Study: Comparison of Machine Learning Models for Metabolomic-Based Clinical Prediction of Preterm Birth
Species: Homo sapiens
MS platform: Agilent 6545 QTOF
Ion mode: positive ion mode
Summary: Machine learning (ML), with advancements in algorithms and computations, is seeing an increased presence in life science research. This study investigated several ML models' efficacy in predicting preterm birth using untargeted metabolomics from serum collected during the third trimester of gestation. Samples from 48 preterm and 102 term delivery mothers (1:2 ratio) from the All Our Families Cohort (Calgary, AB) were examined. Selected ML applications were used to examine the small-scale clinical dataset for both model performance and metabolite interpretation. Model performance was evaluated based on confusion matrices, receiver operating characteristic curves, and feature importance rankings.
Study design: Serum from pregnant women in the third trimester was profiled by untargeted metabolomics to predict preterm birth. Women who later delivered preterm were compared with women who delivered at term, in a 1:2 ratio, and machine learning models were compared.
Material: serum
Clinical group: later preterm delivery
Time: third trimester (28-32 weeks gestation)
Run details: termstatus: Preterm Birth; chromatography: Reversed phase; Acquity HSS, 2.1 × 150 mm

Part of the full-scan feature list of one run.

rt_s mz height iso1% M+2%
267 347.160 6.2e2 - -
268 275.136 3.1e3 13 15
268 561.810 1.2e3 - -
268 475.289 9.2e2 - -
268 486.280 7.7e2 55 -
268 517.259 5.4e2 - -
268 253.152 4.9e2 - -
268 874.502 1.8e3 48 -
268 476.302 1.0e3 - -
268 511.286 9.0e2 - -
268 497.773 8.5e2 - -
268 506.277 8.4e2 - -
268 892.511 8.3e2 - -
268 242.149 7.1e2 - -
268 455.261 3.3e3 22 -
268 257.098 1.7e3 - -
268 285.129 1.1e3 - -
268 583.823 4.9e2 81 -
269 207.098 1.7e3 - -
269 209.115 1.1e3 - -
269 973.562 7.1e2 - -
269 153.090 5.1e2 - -
269 267.119 1.7e3 - -
269 251.088 7.7e2 - -
269 254.174 7.4e2 - -
269 258.131 7.3e2 - -
269 303.166 6.7e2 - -
269 505.271 5.9e2 - -
269 240.180 3.1e3 - -
269 223.153 1.6e3 - -
270 407.223 1.8e3 19 -
270 848.486 9.9e2 48 -
270 257.979 5.1e2 - -
270 331.171 5.0e2 - -
270 185.128 2.1e3 - -
270 731.407 5.2e2 - -
270 195.062 4.9e2 - -
270 344.193 4.8e2 - -
271 241.104 2.0e3 - -
271 194.115 1.3e3 - -
271 175.074 1.1e3 - -
271 254.136 5.1e2 - -
271 504.278 5.2e2 - -
272 552.806 1.5e3 71 -
272 174.127 2.5e3 - -
272 616.342 5.4e2 - -
272 567.328 9.0e2 - -
273 495.239 7.4e2 - -
273 289.159 6.4e2 - -
273 608.340 1.6e3 - -
273 260.154 1.5e3 - -
273 514.305 1.1e3 - -
273 617.344 1.0e3 31 -
273 562.312 6.8e2 - -
273 857.486 5.1e2 85 -
273 623.354 4.7e2 - -
274 985.570 1.3e3 55 -
274 530.823 7.3e2 65 -
274 313.664 6.2e2 - -
274 248.125 8.5e2 - -
274 253.140 8.3e2 - -
274 294.691 7.6e2 56 -
274 123.044 6.9e2 - -
274 188.128 6.8e2 - -
274 639.356 6.2e2 - -
274 229.105 1.9e3 - -
274 170.117 1.7e3 - -
274 269.098 1.6e3 - -
274 617.846 8.1e2 - -
274 180.101 6.0e2 - -
274 421.202 5.7e2 - -
275 386.203 1.9e3 30 -
275 588.373 1.8e3 38 -
275 142.122 6.1e2 - -
275 541.814 5.6e2 - -
275 213.073 4.7e2 - -
275 129.091 9.7e2 - -
275 671.877 5.5e2 - -
276 566.329 2.5e3 - -
276 608.841 1.1e3 57 -
276 224.128 7.1e2 - -
276 586.357 6.7e2 - -
276 358.209 9.8e2 - -
276 695.393 5.3e2 - -
276 273.130 1.9e3 - -
276 257.135 1.8e3 - -
276 323.122 8.7e2 - -
276 324.142 6.3e2 - -
276 283.162 5.8e2 - -
276 138.062 5.1e2 - -
277 196.095 7.3e2 - -
277 123.080 5.2e2 - -
277 255.120 3.1e3 14 -
277 199.130 8.0e2 - -
277 347.166 2.1e3 - -
277 402.234 1.8e3 - -
277 481.275 6.4e2 - -
277 559.813 4.8e2 - -
278 663.874 1.3e3 - -
278 58.065 5.8e2 - -
278 117.549 1.7e3 - -
278 239.070 8.3e2 - -
278 331.209 1.5e3 18 -
278 150.089 1.1e3 - -
278 236.125 9.0e2 - -
278 144.549 7.1e2 - -
278 476.267 5.5e2 - -
278 694.892 4.8e2 - -
279 239.088 2.3e3 14 -
279 664.376 1.1e3 33 -
279 128.107 1.0e3 - -
279 265.104 7.2e2 - -
279 104.043 6.0e2 - -
279 139.075 5.5e2 - -
279 221.078 3.5e3 11 -
279 225.073 3.0e3 - -
279 451.249 1.0e3 - -
279 929.544 2.3e3 53 -
279 192.101 8.1e2 - -
279 469.276 7.4e2 - -
280 203.044 1.3e3 - -
280 234.123 8.7e2 - -
280 615.346 6.0e2 - -
280 531.801 5.9e2 - -
280 642.390 5.3e2 - -
280 195.099 3.2e3 - -
281 233.115 1.1e3 - -
281 672.878 1.0e3 - -
281 664.877 6.4e2 - -
281 183.062 3.2e3 - -
281 205.044 1.1e3 - -
281 243.113 8.9e2 - -
281 120.531 5.2e2 - -
281 539.266 5.0e2 - -
281 719.909 1.0e3 72 -
281 750.425 6.6e2 - -
281 622.354 6.1e2 - -
281 729.416 5.6e2 - -
281 97.065 4.9e2 - -
282 673.380 7.5e2 - -
282 420.293 6.0e2 - -
282 279.119 8.7e2 - -
282 262.089 6.1e2 - -
282 275.124 5.4e2 - -
282 244.084 5.1e2 - -
282 719.408 1.6e3 - -
282 257.135 1.5e3 - -
282 775.444 1.1e3 - -
282 211.057 8.6e2 - -
282 679.886 5.4e2 - -
282 734.420 5.2e2 - -
283 283.007 7.2e2 - -
283 285.005 6.8e2 - -
283 727.411 6.2e2 65 -
283 163.549 2.4e3 15 -
283 471.736 1.6e3 46 -
283 291.080 9.3e2 - -
283 189.052 6.5e2 - -
283 250.143 6.3e2 - -
283 670.881 6.3e2 - -
283 699.439 6.0e2 - -
283 143.118 5.7e2 - -
283 386.203 2.2e3 21 -
283 143.036 1.2e3 - -
283 213.073 8.7e2 - -
283 472.236 8.7e2 - -
283 782.944 6.0e2 86 -
284 569.313 2.9e3 23 -
284 350.224 9.3e2 38 -
284 587.336 6.7e2 78 -
284 211.131 5.1e2 - -
284 120.080 2.6e3 - -
284 728.413 1.1e3 78 -
284 335.135 9.3e2 - -
284 959.555 7.2e2 - -
284 783.947 1.1e3 48 -
284 726.414 6.1e2 81 -
284 805.960 6.0e2 95 -
285 483.274 9.9e2 - -
285 452.735 6.2e2 76 -
285 774.942 1.2e3 64 -
285 219.099 9.0e2 - -
285 301.161 5.8e2 - -
285 736.440 1.3e3 - -
285 784.448 9.9e2 - -
285 323.122 6.6e2 - -
285 861.493 6.6e2 - -
285 608.756 5.9e2 59 -
286 383.130 3.4e3 18 -
286 677.397 1.8e3 45 -
286 830.977 1.0e3 - -
286 343.135 7.4e2 - -
286 361.147 5.9e2 - -
286 411.495 4.9e2 - -
286 839.982 9.3e2 58 -
286 238.143 7.9e2 - -
286 253.140 7.7e2 - -
286 642.869 7.6e2 - -
286 597.765 6.4e2 50 -
286 917.527 5.1e2 - -
